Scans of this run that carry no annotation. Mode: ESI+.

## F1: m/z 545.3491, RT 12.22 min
113.102,23
118.972,17
222.208,11
249.892,31
317.284,19
342.783,14
345.331,12
352.757,13
425.244,27
441.186,18
443.206,21
446.467,14
447.443,12
460.425,44
469.378,42
472.412,31
473.349,26
483.838,21
485.298,30
486.287,30
489.331,25
496.912,12
501.212,14
504.294,18
509.247,17
518.432,21
527.441,100
528.345,59

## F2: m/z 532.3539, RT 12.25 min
375.219,4
431.350,24
487.346,100
514.307,3
515.526,12

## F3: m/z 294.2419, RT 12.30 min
93.070,3
107.085,6
109.101,3
121.101,3
125.096,4
133.101,4
135.080,4
135.117,5
142.123,4
147.117,4
149.133,5
151.112,12
152.107,8
153.091,6
161.132,7
165.127,3
168.138,4
170.118,33
175.148,3
179.143,4
207.137,2
231.211,8
241.195,8
249.221,5
259.206,14
276.232,4
277.216,86
294.241,100

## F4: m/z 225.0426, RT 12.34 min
82.982,4
95.064,8
98.934,3
105.067,14
109.052,15
111.093,7
123.023,18
127.061,14
137.143,6
141.043,11
147.990,4
151.103,2
155.066,4
156.996,3
161.160,5
169.095,3
175.102,3
179.154,39
182.102,3
183.105,5
189.064,11
190.180,29
193.127,6
207.168,100
208.090,93
208.936,44

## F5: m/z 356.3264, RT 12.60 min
108.106,19
234.121,32
268.000,38
286.008,43
287.009,24
318.238,100
318.856,18

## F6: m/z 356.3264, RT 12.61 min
150.097,7
188.991,9
233.181,27
234.190,28
235.120,4
246.263,9
249.282,10
255.151,3
256.149,5
268.160,7
269.313,25
282.322,11
283.285,20
284.260,9
293.178,6
296.364,9
297.317,11
299.336,10
300.181,8
302.226,7
309.290,6
311.253,23
318.378,85
322.283,3
323.338,4
338.346,100
339.329,9
347.160,6

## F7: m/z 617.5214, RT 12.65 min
178.922,6
242.303,8
297.372,8
306.363,10
320.321,100
321.075,9
327.694,5
334.190,6
336.279,8
364.379,4
393.191,4
473.209,7
475.452,6
483.517,6
492.461,5
498.516,10
502.378,9
505.335,8
529.281,10
530.365,9
532.294,30
533.321,26
559.449,34
571.379,5
585.422,4
599.922,71
600.609,9
601.575,4

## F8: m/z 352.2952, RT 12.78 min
123.120,8
146.950,4
149.067,4
150.031,4
160.123,4
168.207,5
196.127,4
209.036,7
215.182,5
222.211,7
236.141,6
237.177,7
240.119,4
266.902,4
270.231,10
271.291,5
277.202,30
278.228,37
280.319,19
289.128,4
292.278,6
296.233,9
304.319,4
306.175,3
316.255,9
317.349,8
334.398,100
335.292,57

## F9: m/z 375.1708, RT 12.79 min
263.046,44
319.109,100
375.172,55

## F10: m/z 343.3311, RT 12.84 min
105.033,13
105.069,4
131.036,4
161.801,3
223.110,8
225.052,4
226.909,4
319.243,14
325.232,14
341.226,100
343.329,7

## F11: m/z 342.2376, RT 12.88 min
181.205,8
185.112,6
187.966,4
190.189,6
191.121,5
196.038,6
211.199,6
212.260,16
223.121,9
230.179,6
234.194,6
238.131,34
257.193,6
277.178,12
280.309,11
281.338,6
283.171,12
294.359,13
295.329,16
296.315,9
297.350,37
306.381,43
307.286,4
313.390,9
314.274,14
324.279,100
325.332,41
342.242,9

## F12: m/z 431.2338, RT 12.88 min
98.984,16
133.982,9
208.953,3
263.046,8
319.109,58
343.015,4
375.171,100
431.240,2

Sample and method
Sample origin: Homo sapiens
Instrument: LTQ Orbitrap Velos
Material: Calu-3 2B4 cells
Treatment: icMERS-CoV infection
Time: 3 hours
Method: lipidomics, positive mode
Data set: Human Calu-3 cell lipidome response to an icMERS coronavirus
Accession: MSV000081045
